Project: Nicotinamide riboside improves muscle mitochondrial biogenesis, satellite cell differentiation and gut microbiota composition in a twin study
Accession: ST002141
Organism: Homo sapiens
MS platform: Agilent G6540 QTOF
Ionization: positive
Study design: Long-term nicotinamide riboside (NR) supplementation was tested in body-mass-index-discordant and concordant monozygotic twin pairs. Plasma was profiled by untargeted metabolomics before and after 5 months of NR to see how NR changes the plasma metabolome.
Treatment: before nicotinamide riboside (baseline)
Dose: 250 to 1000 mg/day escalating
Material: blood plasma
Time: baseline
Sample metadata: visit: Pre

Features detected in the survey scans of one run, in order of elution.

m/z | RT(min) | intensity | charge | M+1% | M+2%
336.319 | 0.83 | 1.2e3 | - | - | -
716.348 | 0.83 | 6.9e2 | - | - | -
128.071 | 0.83 | 4.7e2 | - | - | -
244.262 | 0.83 | 4.6e2 | - | - | -
319.129 | 0.84 | 1.7e3 | - | - | -
308.295 | 0.84 | 1.7e3 | - | - | -
682.364 | 0.84 | 1.6e3 | 1 | 27 | -
391.284 | 0.84 | 8.6e2 | - | - | -
171.150 | 0.84 | 8.0e2 | - | - | -
923.013 | 0.84 | 7.9e2 | - | - | -
617.259 | 0.84 | 6.4e2 | - | - | -
159.158 | 0.84 | 6.1e2 | - | - | -
700.528 | 0.84 | 5.2e2 | - | - | -
172.133 | 0.85 | 2.4e3 | - | - | -
384.276 | 0.85 | 1.3e3 | - | - | -
249.134 | 0.85 | 1.2e3 | - | - | -
798.540 | 0.85 | 1.1e3 | - | - | -
255.159 | 0.85 | 1.0e3 | - | - | -
333.300 | 0.85 | 8.4e2 | - | - | -
428.378 | 0.85 | 8.0e2 | - | - | -
492.366 | 0.85 | 7.0e2 | - | - | -
615.485 | 0.85 | 6.5e2 | - | - | -
243.207 | 0.85 | 5.7e2 | - | - | -
213.197 | 0.85 | 5.1e2 | - | - | -
223.118 | 0.86 | 2.4e3 | - | - | -
634.258 | 0.86 | 1.9e3 | 1 | 29 | -
1382.825 | 0.86 | 1.2e3 | 1 | 50 | 69
466.353 | 0.86 | 1.1e3 | - | - | -
326.231 | 0.86 | 9.1e2 | - | - | -
1406.827 | 0.86 | 8.2e2 | 1 | 110 | 77
322.287 | 0.86 | 8.0e2 | - | - | -
1380.811 | 0.86 | 8.0e2 | - | - | -
213.141 | 0.86 | 7.6e2 | - | - | -
285.298 | 0.86 | 7.3e2 | - | - | -
162.127 | 0.86 | 7.3e2 | - | - | -
681.238 | 0.86 | 4.9e2 | - | - | -
138.092 | 0.87 | 2.5e3 | - | - | -
1358.829 | 0.87 | 2.1e3 | 1 | 68 | 65
428.337 | 0.87 | 1.1e3 | - | - | -
199.130 | 0.87 | 9.6e2 | - | - | -
203.064 | 0.87 | 8.5e2 | - | - | -
240.145 | 0.87 | 8.4e2 | - | - | -
378.328 | 0.87 | 7.6e2 | - | - | -
516.416 | 0.87 | 7.2e2 | - | - | -
193.142 | 0.87 | 5.7e2 | - | - | -
365.344 | 0.87 | 4.9e2 | - | - | -
357.276 | 0.87 | 4.4e2 | - | - | -
124.112 | 0.88 | 2.7e3 | - | - | -
464.336 | 0.88 | 1.6e3 | 1 | 33 | -
599.249 | 0.88 | 9.6e2 | - | - | -
440.382 | 0.88 | 4.9e2 | - | - | -
666.250 | 0.88 | 4.9e2 | - | - | -
680.515 | 0.88 | 4.4e2 | - | - | -
672.525 | 0.88 | 4.0e2 | - | - | -
462.322 | 0.89 | 1.3e3 | - | - | -
105.954 | 0.89 | 1.2e3 | - | - | -
435.235 | 0.89 | 1.2e3 | - | - | -
600.257 | 0.89 | 1.0e3 | - | - | -
458.348 | 0.89 | 1.0e3 | - | - | -
195.149 | 0.89 | 9.6e2 | - | - | -
902.472 | 0.89 | 9.0e2 | - | - | -
436.235 | 0.89 | 8.9e2 | - | - | -
359.265 | 0.89 | 8.6e2 | - | - | -
210.162 | 0.89 | 5.7e2 | - | - | -
280.237 | 0.89 | 5.7e2 | - | - | -
340.355 | 0.89 | 5.6e2 | - | - | -
96.044 | 0.90 | 2.6e3 | - | - | -
304.227 | 0.90 | 2.2e3 | - | - | -
833.650 | 0.90 | 1.2e3 | - | - | -
755.360 | 0.90 | 7.3e2 | - | - | -
623.245 | 0.90 | 7.1e2 | - | - | -
242.222 | 0.90 | 6.9e2 | - | - | -
667.257 | 0.90 | 6.7e2 | - | - | -
336.218 | 0.90 | 6.1e2 | - | - | -
164.072 | 0.90 | 5.4e2 | - | - | -
283.173 | 0.90 | 5.0e2 | - | - | -
199.179 | 0.90 | 4.3e2 | - | - | -
230.174 | 0.90 | 4.1e2 | - | - | -
239.083 | 0.90 | 4.0e2 | - | - | -
805.620 | 0.91 | 2.3e3 | - | - | -
440.337 | 0.91 | 2.2e3 | 1 | 40 | -
226.182 | 0.91 | 1.6e3 | - | - | -
436.307 | 0.91 | 1.1e3 | - | - | -
351.328 | 0.91 | 9.4e2 | - | - | -
773.578 | 0.91 | 7.9e2 | - | - | -
364.141 | 0.91 | 7.3e2 | - | - | -
111.091 | 0.91 | 6.4e2 | - | - | -
59.060 | 0.91 | 5.8e2 | - | - | -
320.172 | 0.91 | 5.4e2 | - | - | -
738.354 | 0.91 | 5.2e2 | - | - | -
172.101 | 0.91 | 4.9e2 | - | - | -
831.636 | 0.91 | 4.7e2 | - | - | -
547.400 | 0.91 | 4.3e2 | - | - | -
798.650 | 0.92 | 1.7e3 | - | - | -
139.123 | 0.92 | 1.5e3 | - | - | -
803.607 | 0.92 | 1.3e3 | 1 | 71 | -
337.142 | 0.92 | 1.2e3 | - | - | -
361.141 | 0.92 | 1.1e3 | - | - | -
129.102 | 0.92 | 9.1e2 | - | - | -
381.341 | 0.92 | 4.9e2 | - | - | -
